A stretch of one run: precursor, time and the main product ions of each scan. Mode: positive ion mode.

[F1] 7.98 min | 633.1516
188.1114   4; 225.0589   6; 291.2195   3; 301.2437   4; 305.2498   5; 318.2055   3; 357.0644   3; 360.0245   3; 371.1057   5; 372.1017   10; 373.1024   7; 447.1174   7; 479.3961   3; 479.4245   3; 630.5336   3; 631.1642   12; 631.4829   8; 633.1534   100

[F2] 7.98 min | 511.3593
101.0574   8; 119.0350   7; 203.0531   9; 214.1762   9; 245.1944   4; 245.9285   6; 276.2270   4; 359.2836   9; 382.2840   8; 385.0898   4; 433.3615   6; 447.4130   5; 491.2585   6; 503.0736   4; 509.2680   4; 509.3487   9; 509.4640   5; 511.3616   100

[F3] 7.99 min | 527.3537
81.0290   8; 117.0757   7; 239.1507   10; 245.0687   10; 298.1956   8; 311.2881   6; 364.2690   9; 383.2502   9; 430.4506   10; 458.3814   6; 460.8037   9; 509.4002   9; 510.3611   6; 525.1302   7; 525.3011   6; 525.3434   58; 525.4063   16; 527.3565   100

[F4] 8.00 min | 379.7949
125.0819   38; 157.1226   35; 235.1161   10; 249.2518   30; 308.2560   40; 310.8957   16; 315.3148   20; 316.8587   23; 333.1182   35; 337.3109   16; 344.8688   31; 359.2522   26; 359.2787   100; 359.3323   20; 361.3072   24; 368.2804   39; 368.7961   90; 375.2273   30

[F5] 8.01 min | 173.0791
105.2385   2; 147.0732   12; 156.2227   2; 173.0802   100

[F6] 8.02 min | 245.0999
86.1133   10; 161.1345   19; 171.1127   5; 186.1218   20; 194.1410   20; 203.1419   33; 205.0926   3; 205.1469   5; 212.1385   19; 215.1518   19; 215.2644   4; 221.1504   42; 245.1022   100

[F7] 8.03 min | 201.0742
84.9386   23; 199.5461   13; 201.0757   100

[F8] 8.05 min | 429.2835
143.0156   6; 169.0634   7; 171.0094   7; 245.2059   6; 296.2426   6; 321.1438   1; 338.2731   5; 367.2628   8; 403.8370   5; 412.3551   3; 420.7887   7; 427.2212   6; 427.2806   6; 427.3213   18; 427.4056   3; 429.2834   100

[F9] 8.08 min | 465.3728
110.1060   5; 136.0930   6; 137.1269   6; 206.9418   5; 237.1055   5; 313.2462   4; 353.2362   8; 399.1513   5; 405.3312   4; 423.3248   5; 433.2827   4; 446.3850   4; 446.8644   5; 463.2166   5; 463.2969   24; 463.3555   20; 463.3879   6; 465.3717   100

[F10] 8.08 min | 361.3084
75.0272   8; 117.0770   7; 194.1373   10; 246.1745   7; 320.2637   5; 344.1340   9; 344.2704   6; 359.2473   6; 361.3091   100

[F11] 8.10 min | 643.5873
121.0136   3; 122.0112   3; 137.0087   3; 138.0071   2; 153.0024   7; 155.0169   4; 156.0179   3; 171.0135   28; 172.0150   7; 173.0079   3; 192.1790   1; 391.3046   21; 392.3126   7; 393.3018   4; 407.2925   2; 408.3110   1; 613.8295   2; 643.5861   100

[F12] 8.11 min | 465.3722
123.1228   8; 192.1715   7; 209.2313   7; 211.0299   4; 269.0974   6; 288.0059   5; 369.2512   7; 382.8297   6; 395.2253   5; 418.8264   8; 426.8438   5; 427.2530   6; 433.3002   9; 462.3655   5; 463.2980   6; 463.3624   19; 463.4024   8; 465.3726   100

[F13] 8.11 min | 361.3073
203.1307   6; 245.1447   6; 317.2524   38; 325.2367   10; 342.8642   25; 359.2057   21; 359.2591   50; 361.3082   100

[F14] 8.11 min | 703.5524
197.9622   32; 214.9908   38; 229.0021   36; 230.9818   36; 232.9992   57; 233.9983   46; 234.9826   31; 251.0266   33; 298.0835   29; 341.0071   34; 372.1073   39; 375.2708   31; 436.3698   34; 530.4291   33; 656.1423   32; 701.5018   41; 701.5764   31; 703.5516   100

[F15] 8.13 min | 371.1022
168.1044   33; 234.1415   22; 242.1544   24; 250.9691   27; 250.9969   24; 251.9731   19; 259.0775   31; 265.0254   20; 267.0015   32; 267.9984   35; 268.9903   20; 285.0084   46; 303.0179   29; 324.8754   20; 341.2677   21; 355.0657   100; 357.0671   49; 369.2860   42

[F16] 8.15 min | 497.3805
231.0896   1; 334.0510   2; 342.8773   2; 381.0051   1; 431.4005   1; 453.2369   2; 454.2485   1; 455.2281   2; 458.8154   1; 475.4037   1; 477.4128   1; 487.2705   1; 492.1597   1; 494.3763   1; 495.3440   1; 495.3851   1; 497.3849   100

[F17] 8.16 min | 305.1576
183.8510   2; 191.1769   5; 215.0807   2; 238.0431   1; 264.2684   5; 265.2783   7; 303.1768   10; 303.2895   7; 305.1581   100

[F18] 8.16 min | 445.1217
125.0981   74; 167.0543   63; 219.1012   59; 317.1667   80; 341.0202   50; 342.9887   56; 356.3091   51; 359.0330   23; 411.3690   55; 422.0616   15; 428.8441   66; 430.0907   32; 431.0977   54; 443.1984   50; 443.3049   100

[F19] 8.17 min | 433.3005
164.9799   23; 165.0904   18; 172.9934   19; 178.9834   19; 197.0116   44; 210.9855   19; 213.0101   50; 216.9991   25; 229.0013   23; 247.0190   35; 248.9890   20; 251.0414   50; 297.1289   17; 349.2042   16; 411.2731   19; 431.2591   42; 431.3485   34; 433.3014   100

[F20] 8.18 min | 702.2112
167.0574   33; 223.0619   58; 225.0436   35; 281.0503   25; 298.0878   23; 299.0653   47; 300.0639   22; 355.0686   90; 356.0693   21; 359.0301   74; 371.1015   100; 372.1086   22; 373.0985   27; 429.0912   42; 430.1015   25; 445.1225   39; 446.1210   27; 699.4727   23

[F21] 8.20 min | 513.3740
141.0335   5; 191.0889   4; 194.1302   6; 212.1456   4; 283.2652   4; 325.0682   4; 339.2095   4; 341.2819   6; 360.4119   8; 368.2734   6; 368.7917   21; 369.2849   5; 387.2599   5; 455.3359   4; 511.2128   4; 511.3601   93; 513.3777   100

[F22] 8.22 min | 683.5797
239.0900   11; 281.0488   7; 353.2836   100; 354.2878   32; 355.0752   7; 359.0315   12; 359.2794   11; 359.7816   14; 360.2807   16; 368.2833   10; 368.7836   11; 369.2884   10; 371.1040   13; 429.0986   9; 445.1183   11; 515.9237   16; 643.5923   10; 681.5659   9

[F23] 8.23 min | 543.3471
87.0798   12; 159.9451   13; 244.0949   10; 244.1441   11; 257.0968   11; 260.0788   10; 287.1092   40; 303.0711   11; 318.1233   11; 331.3018   11; 349.3048   10; 365.1173   10; 456.3130   11; 478.4740   12; 510.3677   11; 524.4374   12; 540.4103   16; 543.3460   100

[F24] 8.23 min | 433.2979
178.9974   19; 181.9801   14; 196.9802   23; 197.0126   45; 197.9801   13; 198.9857   21; 210.9854   17; 213.0044   14; 214.9949   16; 228.9994   29; 234.0823   28; 234.9925   16; 251.0448   73; 311.2954   40; 368.8686   14; 410.2807   17; 431.2769   24; 433.2941   100

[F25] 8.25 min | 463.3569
97.1140   7; 207.1332   11; 225.0361   9; 227.0409   19; 293.0495   7; 299.0616   13; 302.9680   12; 349.2350   6; 373.2969   9; 392.3258   11; 399.8332   11; 459.8315   7; 460.2798   13; 461.2982   10; 461.3262   25; 461.3593   11; 461.3871   10; 463.3607   100

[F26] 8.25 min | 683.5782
223.0648   18; 239.0988   11; 285.0063   13; 341.7641   10; 353.2834   100; 354.2902   27; 355.0703   19; 359.0265   27; 359.2796   18; 359.7785   11; 368.7841   25; 370.2863   13; 371.1065   30; 429.0932   13; 445.1164   11; 515.4288   25; 516.4230   10; 643.5793   9

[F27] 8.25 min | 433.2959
180.9759   19; 194.9982   19; 197.0131   15; 197.9698   18; 210.9978   23; 214.9827   16; 229.0059   17; 229.0191   17; 249.0047   19; 249.0831   15; 268.0901   17; 281.1076   18; 284.1087   17; 327.2913   19; 431.2642   32; 431.3379   38; 431.3794   20; 433.2916   100

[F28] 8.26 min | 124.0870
123.0867   9; 124.0342   10; 124.0868   100; 124.1329   8

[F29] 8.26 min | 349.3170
99.0589   6; 147.0824   7; 296.2750   4; 313.2878   8; 314.2902   6; 319.8106   4; 331.3030   100; 331.3608   6; 332.3072   21; 333.3102   9; 342.1538   4; 347.2199   4; 347.2849   4; 349.3174   19

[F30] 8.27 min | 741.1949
281.0504   16; 282.0652   16; 286.0164   11; 295.0948   13; 299.0613   100; 300.0633   32; 301.0583   20; 341.0229   10; 344.9812   18; 346.9742   10; 355.0718   10; 359.0312   27; 429.0906   18; 430.1008   12; 503.0999   21; 504.1143   17; 505.1169   20; 739.2496   11

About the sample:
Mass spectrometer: maXis
This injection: run type: blank; method: C18 reverse phase, ESI positive, maXis
Title: Shiseido skin samples
Tags: skin, beauty products
